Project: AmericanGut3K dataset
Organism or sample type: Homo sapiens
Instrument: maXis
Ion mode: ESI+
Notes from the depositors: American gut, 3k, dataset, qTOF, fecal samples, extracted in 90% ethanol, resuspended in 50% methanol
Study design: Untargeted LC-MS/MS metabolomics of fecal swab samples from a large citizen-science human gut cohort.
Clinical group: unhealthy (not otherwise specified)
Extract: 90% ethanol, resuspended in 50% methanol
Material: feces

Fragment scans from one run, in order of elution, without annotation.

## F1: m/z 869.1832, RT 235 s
#Peak m/z	Abundance
87.0412	163
89.0587	842
131.0667	102
133.0850	1000
175.0929	201
177.1114	545
217.9849	93
221.1346	95
233.0688	95
263.1443	115
283.1753	251
309.1858	208
327.2012	217
344.1017	104
353.2067	93
371.2133	170
386.1470	79
393.1833	81
398.2477	113
415.2543	224
432.2847	122
437.2276	177
445.2783	84
459.2763	398
460.2863	143
481.2616	165
503.3154	134
525.2925	253
526.2999	136
547.3318	201
569.3103	274
591.3525	158
614.3603	86
729.4151	91
867.2833	81
867.5110	88

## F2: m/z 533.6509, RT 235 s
#Peak m/z	Abundance
87.0455	135
89.0580	729
102.0653	223
113.0589	86
115.0701	86
124.0808	268
131.0685	116
133.0853	1000
144.0726	157
146.0889	183
155.0989	181
166.0885	325
175.0957	86
177.1113	886
188.1027	200
199.1228	126
210.1141	133
221.1387	157
222.1313	83
229.0850	93
232.1268	302
243.1544	164
265.1540	121
276.1607	249
287.1778	112
308.8417	90
309.1956	109
463.2232	147
491.1633	124
512.8038	88
526.3287	159
529.6222	104
531.2471	93
533.6501	195

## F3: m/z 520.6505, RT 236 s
#Peak m/z	Abundance
80.0544	241
87.0412	94
89.0581	831
102.0641	107
103.0350	56
107.0704	123
124.0814	324
133.0844	1000
134.0869	76
144.0727	83
146.0943	107
153.0808	48
155.0975	547
164.1104	62
166.0885	181
168.1037	100
177.0132	107
177.1114	584
178.1107	71
199.1245	215
201.1159	70
215.0678	48
219.1128	64
221.1386	348
243.1539	98
245.1498	59
254.1377	85
262.8075	46
329.1634	49
335.0909	46
427.2247	46
430.9917	46
450.2834	46
462.9558	61
465.0299	51
518.2871	74

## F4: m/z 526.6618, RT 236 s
#Peak m/z	Abundance
87.0441	148
89.0582	713
102.0697	248
104.0721	94
106.0634	85
111.0801	73
117.0870	92
119.0834	87
124.0783	150
133.0856	1000
144.0762	152
146.0639	67
146.0909	63
155.0979	271
166.0898	150
177.1101	527
188.1017	223
190.1028	90
199.1226	227
210.1149	173
215.1231	88
221.1390	296
235.7939	87
250.8017	67
254.1465	133
263.1509	113
286.1156	83
295.6973	73
306.1609	110
309.1860	71
350.0939	65
360.0900	73
371.2317	98
402.9235	85
437.2344	83
521.3295	69

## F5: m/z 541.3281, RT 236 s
#Peak m/z	Abundance
87.0423	184
89.0582	774
90.0614	95
117.0934	113
133.0851	1000
144.0751	63
146.0916	194
155.1027	98
161.1142	71
164.1018	63
166.0825	70
168.1063	163
177.1132	447
188.1033	289
193.1126	111
199.1225	145
207.7828	78
210.1108	113
215.1269	76
216.1360	68
217.1031	71
221.1057	63
221.1352	211
235.8008	73
243.1529	164
245.1347	81
250.8047	65
254.1400	81
265.1591	110
275.1714	85
309.1672	68
315.1582	83
444.3096	80
481.2580	70
507.2733	68
539.4616	75

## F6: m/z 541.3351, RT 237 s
#Peak m/z	Abundance
80.0520	156
87.0422	240
89.0581	672
102.0688	76
119.0411	70
124.0779	299
133.0845	1000
134.0909	78
144.0736	165
146.0904	163
151.0545	60
155.0975	253
161.0479	61
166.0882	172
173.0813	58
177.1118	770
188.1058	191
199.1285	169
210.1157	194
221.1045	66
221.1372	281
232.1259	102
243.1630	76
261.1626	60
265.1650	185
276.1595	118
287.1493	108
287.8404	86
305.0983	58
330.2003	58
347.1171	66
437.2425	70
507.2801	79
526.2842	66
533.6637	67
539.3778	60

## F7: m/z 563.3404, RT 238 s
#Peak m/z	Abundance
80.0517	131
89.0576	909
91.0579	122
117.0890	129
122.0677	104
124.0813	222
131.0687	95
133.0848	1000
137.0548	82
144.0766	143
155.0994	202
163.0245	104
166.0904	100
175.0949	175
177.1119	927
178.1175	150
188.1046	84
189.0451	102
199.1272	166
210.1172	118
221.0985	82
221.1390	365
227.1078	84
254.1332	95
265.1669	288
270.8438	82
287.0742	84
298.1603	131
301.8374	84
308.1861	86
314.8629	120
324.7188	86
399.7553	88
448.7063	84
501.2022	95
514.3002	95

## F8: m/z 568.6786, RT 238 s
#Peak m/z	Abundance
89.0592	1000
102.0658	113
107.0730	113
124.0818	171
133.0847	925
134.0868	153
144.0780	199
146.0922	113
157.0826	246
166.0890	483
175.0858	179
177.1102	622
178.1170	139
188.0997	303
190.1173	243
195.0841	104
210.1185	413
221.1400	410
232.1254	422
243.1501	145
254.1379	162
283.1344	139
289.1502	127
295.6920	165
302.1778	124
307.8589	225
361.7509	191
366.2316	130
439.5302	127
463.2463	110
488.2342	127
496.1855	110
525.2806	165
563.0076	150
563.3356	179
564.6599	162

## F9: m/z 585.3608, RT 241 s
#Peak m/z	Abundance
89.0584	889
102.0652	263
124.0781	190
131.0674	211
133.0846	1000
155.0950	216
166.0876	164
173.0816	117
177.1104	611
179.1236	105
188.0979	175
199.1265	295
210.1106	172
221.1375	272
228.1243	102
233.0676	129
242.1098	102
254.1499	272
265.1604	158
287.1577	190
343.1581	108
346.2068	111
347.1987	126
353.1926	102
393.2000	123
462.1931	140
463.2137	105
465.2221	123
474.2805	117
489.3649	111
513.2766	152
523.2692	105
539.2009	164
569.3055	108
577.6704	172
583.6940	161

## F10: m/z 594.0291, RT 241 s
#Peak m/z	Abundance
87.0439	88
89.0577	806
90.0616	164
115.0735	160
124.0844	179
133.0847	1000
134.0869	146
144.0793	75
146.0919	202
155.0970	209
166.0807	67
175.0925	84
177.1120	759
178.1172	93
180.0980	80
188.1018	118
189.0419	69
190.1180	104
199.1256	259
221.1385	450
232.1313	73
243.1455	76
265.1621	196
271.0574	84
276.1487	86
277.0893	106
298.1748	73
299.1397	78
343.1664	93
432.1804	69
528.2069	76
541.4511	73
547.3433	101
571.2250	69
592.3663	101
594.0299	95

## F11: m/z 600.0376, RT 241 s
#Peak m/z	Abundance
80.0517	81
87.0403	120
89.0599	663
120.9501	108
133.0857	1000
155.1013	136
166.0902	208
168.1039	98
177.1124	658
210.1127	206
221.1380	392
232.1305	134
253.1397	91
254.1394	115
255.0938	91
256.1707	151
283.1727	160
285.1667	105
285.8533	122
287.1721	177
295.6920	86
299.1321	127
309.1703	81
310.1906	136
312.1799	93
393.2059	100
423.3640	98
435.2221	108
480.9953	86
481.4495	81
483.2425	91
526.1620	81
556.7831	91
585.6956	98
587.0176	93
595.6666	81

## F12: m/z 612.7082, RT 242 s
#Peak m/z	Abundance
87.0427	207
89.0582	1000
102.0690	101
116.0757	126
124.0787	209
133.0850	592
144.0681	103
166.0921	88
176.0502	88
177.1095	207
180.1021	103
188.1021	222
199.1332	219
210.1173	247
221.1364	128
232.1272	280
235.8154	106
243.1549	186
254.1439	156
279.1574	131
285.8327	93
296.1952	93
299.1442	108
301.1573	219
304.1727	113
315.1274	101
315.1476	96
327.2172	93
498.9836	126
537.8363	91
600.0612	91
607.8380	91
608.0346	113
608.6644	106
609.3549	207
610.2684	91

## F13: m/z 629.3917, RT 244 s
#Peak m/z	Abundance
87.0426	101
89.0579	584
90.0632	443
102.0690	148
115.0774	101
133.0857	1000
155.0988	101
177.1105	745
199.1188	138
210.1122	262
232.1296	252
235.8098	121
239.1466	151
242.1452	117
243.1505	185
254.1081	107
265.1591	332
289.1532	252
295.1610	121
301.1422	138
320.1766	107
366.2512	104
369.9004	104
370.0617	107
379.1549	107
414.8420	148
421.7350	114
454.1265	114
503.3059	117
531.1557	158
571.2224	114
613.3731	114
623.6939	107
626.4257	107
627.3894	305

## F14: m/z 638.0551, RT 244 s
#Peak m/z	Abundance
87.0408	167
89.0584	1000
107.0641	80
117.0952	110
124.0796	189
133.0861	502
151.0687	66
155.1030	175
175.0986	60
177.1098	354
178.1157	102
180.0997	68
189.1046	66
190.1192	104
196.0817	74
199.1274	183
215.0888	68
221.1377	125
243.1510	167
248.0936	92
265.1548	62
287.1787	66
304.1286	66
307.1776	82
317.1632	74
347.2018	92
392.7524	68
413.2305	88
454.8304	64
469.4331	72
483.2784	68
569.3091	62
593.3182	68
613.3560	74
636.0148	133
636.1912	78

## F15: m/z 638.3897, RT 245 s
#Peak m/z	Abundance
80.0532	111
87.0446	289
89.0583	854
102.0643	244
111.0699	114
113.0571	156
117.0945	200
124.0798	308
131.0650	146
132.9664	105
133.0846	1000
142.0893	102
146.0983	114
159.1062	121
177.1149	286
190.1180	187
199.1261	171
210.1159	159
221.1393	657
224.1262	102
243.1483	289
251.1765	114
265.1292	175
265.1618	190
272.8241	117
276.1566	124
283.1598	168
287.1755	184
301.1581	117
379.6869	108
428.1446	105
507.0410	111
606.3399	102
630.1479	117
630.3182	105
636.3559	133

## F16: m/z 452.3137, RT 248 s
#Peak m/z	Abundance
110.0687	44
113.0611	54
116.0722	52
129.1297	95
156.0749	69
157.1079	47
173.1126	54
177.0191	41
180.1497	56
191.1116	61
195.1167	43
212.1181	56
224.1074	44
239.9899	46
247.0840	47
249.0609	44
249.1869	46
258.0092	44
273.1374	47
274.1375	57
290.0482	52
324.1781	47
351.1854	67
355.2648	77
359.2656	44
365.2812	47
399.2907	59
401.2511	61
404.2874	59
405.2841	77
406.3051	110
409.2399	51
435.3449	43
437.2881	62
450.2928	237
452.3070	1000

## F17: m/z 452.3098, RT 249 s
#Peak m/z	Abundance
109.1006	37
110.0684	101
111.0449	34
115.0762	40
124.0732	32
125.0803	41
146.1028	34
148.1108	32
156.0766	111
172.2038	43
174.0239	36
177.1104	32
181.1259	32
203.1787	32
211.1436	34
215.1763	46
221.1139	34
235.0948	36
264.9011	38
270.2094	32
284.1731	36
299.1592	32
304.1476	32
336.2309	32
337.1815	32
355.2724	43
400.9161	34
403.6737	46
406.3064	57
407.3232	37
414.9647	33
417.2734	32
449.2626	33
450.2354	40
450.2903	52
452.3145	1000

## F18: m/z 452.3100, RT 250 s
#Peak m/z	Abundance
81.0679	52
110.0716	47
120.9943	33
121.0989	40
143.0744	39
156.0748	229
157.0755	68
163.0405	50
174.1337	46
175.1417	45
177.1534	36
189.1120	35
199.1258	36
220.1665	35
261.1867	46
272.0961	68
273.0271	33
309.2588	57
325.0756	43
329.0708	35
334.2354	35
339.1870	35
355.2733	50
368.0825	49
389.1940	43
403.2030	33
406.3105	105
407.3065	53
408.3227	33
411.9250	36
412.2006	42
444.2349	64
448.2906	53
450.2529	35
450.2983	141
452.3125	1000

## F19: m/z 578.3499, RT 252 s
#Peak m/z	Abundance
80.0528	204
87.0482	223
89.0595	550
102.0671	167
133.0844	1000
141.0683	94
143.9896	107
146.0910	182
151.0414	94
155.0982	97
160.0062	110
166.0887	302
175.0942	170
177.1132	236
188.1041	107
195.1260	94
199.1254	230
221.1358	97
264.1629	94
270.8339	129
287.1738	186
297.1553	94
331.2022	113
365.2115	176
428.0505	123
480.1758	94
513.2414	129
517.2603	101
518.2404	110
529.1304	97
534.9846	107
537.3215	104
538.3189	94
575.3198	126
576.2855	120
576.8229	113

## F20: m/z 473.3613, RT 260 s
#Peak m/z	Abundance
84.0526	86
86.0957	106
116.0677	92
120.0790	83
121.0982	89
123.0867	119
126.1001	195
148.0818	92
159.1182	132
179.1498	122
195.1021	83
200.1489	106
201.1621	89
207.1301	109
207.1694	96
215.1421	83
215.1779	155
227.1416	139
244.1397	86
285.2010	86
309.2491	214
310.2575	191
311.1257	168
319.2405	92
337.2532	125
355.2649	1000
356.2598	327
373.2740	214
398.2663	109
403.2202	135
407.2963	89
415.0894	112
420.2362	86
467.6889	86
471.2742	92
471.3106	165

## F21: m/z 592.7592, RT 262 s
#Peak m/z	Abundance
87.0421	216
89.0588	975
102.0681	176
109.1035	108
113.0616	108
115.0736	139
124.0813	256
131.0690	176
133.0854	617
137.0612	105
146.0890	116
155.0964	349
164.0990	111
166.0889	344
167.0937	114
177.1130	1000
199.1206	205
221.1375	307
238.8997	142
243.1517	224
258.0975	105
283.1857	108
291.1495	108
342.1600	139
343.1488	125
346.1851	159
392.7605	128
406.2073	114
421.2478	153
464.2087	170
465.2103	134
466.2279	244
467.2421	287
514.2153	108
589.2972	151
590.3097	290

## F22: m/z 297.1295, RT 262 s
#Peak m/z	Abundance
95.0833	60
107.0819	130
111.0741	60
153.1236	105
157.0748	79
175.1037	83
177.0937	67
185.0155	79
190.1116	79
213.1464	63
234.7512	51
236.1348	83
244.1684	86
251.1805	70
255.9446	70
264.0349	79
272.9861	60
279.2083	105
281.9486	111
295.1408	108
297.1255	1000

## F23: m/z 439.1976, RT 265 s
#Peak m/z	Abundance
93.0688	83
97.9932	91
107.0838	91
111.1131	91
119.0874	89
123.0788	71
128.0719	191
141.0004	103
150.0891	63
153.0905	66
165.0835	66
172.9404	83
178.9145	63
187.1472	86
213.1659	80
232.0672	66
236.9890	97
239.0319	63
252.1002	63
257.1633	83
271.2169	126
277.1165	103
299.1408	83
300.0427	69
316.1331	111
366.2105	77
379.1893	74
390.2320	83
401.1361	80
403.2882	69
416.6932	80
425.1217	77
437.1334	66
437.1845	274
437.2188	100
439.1959	1000

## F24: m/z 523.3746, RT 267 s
#Peak m/z	Abundance
119.0834	67
136.0721	80
144.0754	77
147.0391	115
149.0197	77
161.1385	72
169.0967	88
175.0988	123
189.1323	64
191.1425	64
194.0836	64
269.1773	101
274.1083	83
277.1374	85
291.1522	75
337.2079	80
343.1598	88
351.2648	69
378.0813	67
380.1224	85
406.2978	75
427.1695	77
463.2734	69
469.1671	61
475.2592	67
482.5105	88
494.2995	83
501.2548	88
505.2421	61
505.3093	123
505.3687	312
505.5426	69
506.3620	267
521.1736	75
521.3408	69
523.3762	1000

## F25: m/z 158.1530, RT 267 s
#Peak m/z	Abundance
97.0619	118
112.9895	77
131.9730	56
146.0301	103
158.1516	1000

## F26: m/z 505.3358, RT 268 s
#Peak m/z	Abundance
89.0599	41
102.0664	13
119.0786	14
120.0802	14
129.0771	17
133.0865	29
134.0829	13
143.0435	12
145.0130	16
147.1148	16
177.1117	28
180.0452	20
198.1393	12
206.7748	19
209.0883	14
219.0587	12
219.1346	23
223.0639	20
254.1402	16
274.1346	16
296.1531	22
298.1571	12
298.8602	17
307.1559	13
317.0549	19
387.1999	13
418.1767	17
445.1945	13
467.2841	13
491.7683	19
497.7430	20
500.8698	13
502.2032	14
503.2927	25
503.8177	13
505.3361	1000

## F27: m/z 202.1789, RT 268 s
#Peak m/z	Abundance
157.1763	94
174.1834	309
177.9574	51
202.1780	1000

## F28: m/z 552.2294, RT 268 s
#Peak m/z	Abundance
80.0530	85
87.0423	82
89.0595	155
124.0791	85
133.0827	42
146.0885	73
149.1310	49
169.1148	43
177.1102	159
199.1237	88
221.1354	49
251.0947	42
323.1496	50
362.3092	41
377.0954	46
379.2774	44
395.2237	154
396.2121	71
397.2725	52
413.2361	452
414.2386	78
431.2410	133
432.2565	70
493.1931	215
494.1941	59
495.1874	75
511.2062	148
512.2028	130
529.2135	1000
530.2208	236
533.3152	50
543.8611	44
547.2321	47
548.2346	64
549.2266	49
549.3901	60

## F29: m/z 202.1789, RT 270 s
#Peak m/z	Abundance
156.1684	50
159.9704	52
161.1054	48
174.1851	590
178.9928	52
184.1659	248
202.1781	1000

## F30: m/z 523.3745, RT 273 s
#Peak m/z	Abundance
80.0569	81
123.0362	76
124.0786	63
133.0881	98
147.0997	72
168.1054	70
181.1408	61
189.1680	61
203.1364	70
205.1930	79
216.1441	61
232.1261	76
233.1187	85
263.1694	72
264.1839	76
279.2492	72
281.1881	83
284.0922	70
293.2174	65
304.2394	79
307.2377	63
334.2548	63
357.2796	81
398.4901	87
411.1895	109
411.6532	109
449.3173	68
463.1840	127
493.8159	61
503.7902	74
505.3586	640
506.3625	231
507.3562	103
520.3243	114
521.3376	162
523.3727	1000

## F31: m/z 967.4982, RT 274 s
#Peak m/z	Abundance
117.1001	44
142.9374	109
173.1292	44
175.1433	64
207.1436	41
231.0177	64
235.1112	55
248.1032	47
248.1683	42
278.2137	47
357.2382	63
357.2761	159
358.2780	97
370.2746	66
377.2069	53
392.3041	66
393.3242	107
397.2688	1000
398.2643	195
415.2823	68
474.2611	47
490.2805	121
491.2778	49
495.2303	112
509.4920	49
517.2198	77
519.3163	42
526.1252	52
577.6795	41
600.2377	72
649.2932	46
752.1282	52
788.6332	53
803.2566	52
870.5337	96
887.5383	53

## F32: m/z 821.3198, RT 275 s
#Peak m/z	Abundance
80.0531	121
124.0771	115
133.0904	121
179.0444	84
211.1334	128
251.1696	81
293.2148	104
299.1364	125
311.2997	101
335.1693	77
353.0698	77
353.2865	81
357.2799	148
375.2975	94
396.2221	94
430.1050	91
472.1865	77
474.5760	118
491.2470	104
492.9947	108
511.2112	115
516.2292	94
533.2731	98
582.3513	84
588.6926	115
598.7860	84
614.2028	84
656.3061	111
690.9326	111
777.2255	111
786.6057	88
793.2982	84
802.0787	91
816.6296	131
817.3624	84
821.3247	1000

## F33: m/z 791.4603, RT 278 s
#Peak m/z	Abundance
123.1161	28
133.0861	26
133.1008	27
163.0540	24
187.1400	22
206.1657	28
222.0107	20
237.1311	27
317.0728	21
336.1005	22
349.0988	21
351.2091	20
364.0936	22
368.1607	23
422.3474	27
430.1889	20
439.3444	27
477.2379	20
491.1212	21
491.3484	21
508.9218	26
518.9835	25
529.2178	30
609.1290	27
617.9553	21
633.3058	37
639.4048	23
656.9617	22
695.5099	24
710.3458	24
728.3328	24
737.8334	22
759.0145	21
760.1874	42
788.3880	22
791.4575	1000

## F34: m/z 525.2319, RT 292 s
#Peak m/z	Abundance
89.0580	119
120.0813	113
124.0785	119
133.0815	133
142.9392	82
145.1019	123
147.0778	82
149.1303	147
171.1391	123
173.1313	85
183.1216	126
187.0775	106
203.1456	82
204.1915	174
207.8721	82
219.0192	89
221.1312	195
243.1535	92
277.1439	113
338.2530	116
346.1472	92
346.1698	92
347.1886	113
350.7004	92
352.1796	102
355.0938	89
393.1830	85
406.2034	184
465.2184	147
466.2113	99
482.1353	92
504.3030	82
505.3688	106
506.3439	126
523.2824	113
525.2293	1000

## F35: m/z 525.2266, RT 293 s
#Peak m/z	Abundance
81.0675	849
95.0498	739
115.0755	342
124.0782	329
130.0459	356
134.0885	315
148.0565	370
149.0652	466
173.1296	301
188.9982	452
201.1689	315
203.1615	329
215.0538	301
217.1914	315
221.1364	301
225.1209	411
264.1636	315
272.2391	370
356.2072	342
389.2758	356
391.9778	315
405.1486	507
405.1785	342
406.1968	315
425.2258	370
426.3011	342
451.1160	411
465.2058	1000
466.1412	342
466.2223	466
473.3178	384
485.2995	466
505.3576	726
516.6650	370
522.3455	493
523.3229	493

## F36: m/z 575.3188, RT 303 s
#Peak m/z	Abundance
81.0624	54
104.0462	64
110.0747	103
116.0688	59
134.0431	69
143.0811	77
153.0673	74
162.1144	87
185.1344	149
194.0542	72
219.1801	64
231.1238	54
233.1505	54
238.0703	51
238.1135	67
255.1583	67
290.1660	62
343.1474	82
368.1775	85
397.2454	67
421.3354	56
423.3456	64
433.2665	64
457.3669	59
476.2226	69
481.2710	62
508.1371	77
513.2173	82
521.3028	54
535.2568	54
540.9641	69
555.5239	56
561.3762	56
565.1736	67
573.2723	203
575.3206	1000

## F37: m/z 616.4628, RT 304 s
#Peak m/z	Abundance
117.0926	383
131.0665	562
133.0845	395
167.9343	290
177.1105	346
185.9452	247
227.9268	457
228.9109	395
232.9163	235
233.1744	426
245.9349	512
246.9204	562
247.9265	358
249.9291	259
252.9263	315
267.9374	537
269.9372	259
285.9559	352
287.9491	290
289.9437	265
309.9535	290
321.1463	327
331.9564	463
351.9625	667
393.9686	395
411.9769	340
413.9683	259
437.2538	296
477.9911	605
539.9647	241
539.9964	302
558.0179	457
579.3513	444
604.8791	370
614.3947	1000
616.4689	624

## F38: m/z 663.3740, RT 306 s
#Peak m/z	Abundance
89.0613	29
126.0236	37
129.0992	40
159.0057	32
174.9345	38
207.0047	33
237.1168	44
271.2467	37
283.1998	39
307.1842	39
321.1365	32
325.1526	37
327.0169	32
334.6557	43
343.1289	146
344.1289	29
345.1292	42
357.2329	36
365.1953	32
370.2616	32
435.6826	42
482.2777	50
496.3260	31
497.2869	37
526.0164	36
585.3021	36
591.3148	38
595.3074	29
596.3153	33
613.8961	37
614.3305	39
617.7593	33
633.3275	39
648.7382	33
660.2999	33
663.3720	1000

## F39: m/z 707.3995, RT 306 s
#Peak m/z	Abundance
89.0564	107
150.0298	57
157.0992	39
176.1293	75
178.0904	64
183.0420	37
195.0816	36
196.1325	36
246.9787	46
271.1334	46
324.1316	41
327.1903	52
335.1784	49
343.1273	50
352.1907	39
355.2080	55
357.2438	49
381.2507	41
395.0195	37
413.2647	93
433.2585	37
448.1572	46
466.8175	39
471.2623	44
525.2897	47
539.1964	41
542.0167	41
582.2629	41
621.4711	59
669.4168	65
671.2468	44
679.3735	55
689.0428	50
704.4495	46
705.3574	64
707.3982	1000

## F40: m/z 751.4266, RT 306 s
#Peak m/z	Abundance
111.0424	47
128.0604	60
133.1037	54
134.0867	48
142.9373	62
162.0901	47
169.0694	54
177.0846	52
187.0923	66
188.1118	54
198.0293	45
199.1072	74
221.0415	56
233.1959	60
257.2320	45
283.9291	45
296.1658	54
337.1174	47
339.6913	64
423.3672	174
424.3648	95
457.9878	47
551.1341	56
604.7717	66
625.1163	60
633.1166	45
659.4055	50
669.3672	45
682.4073	58
688.2953	58
736.6605	68
748.4994	58
748.5375	97
749.4572	58
749.8240	56
751.4265	1000
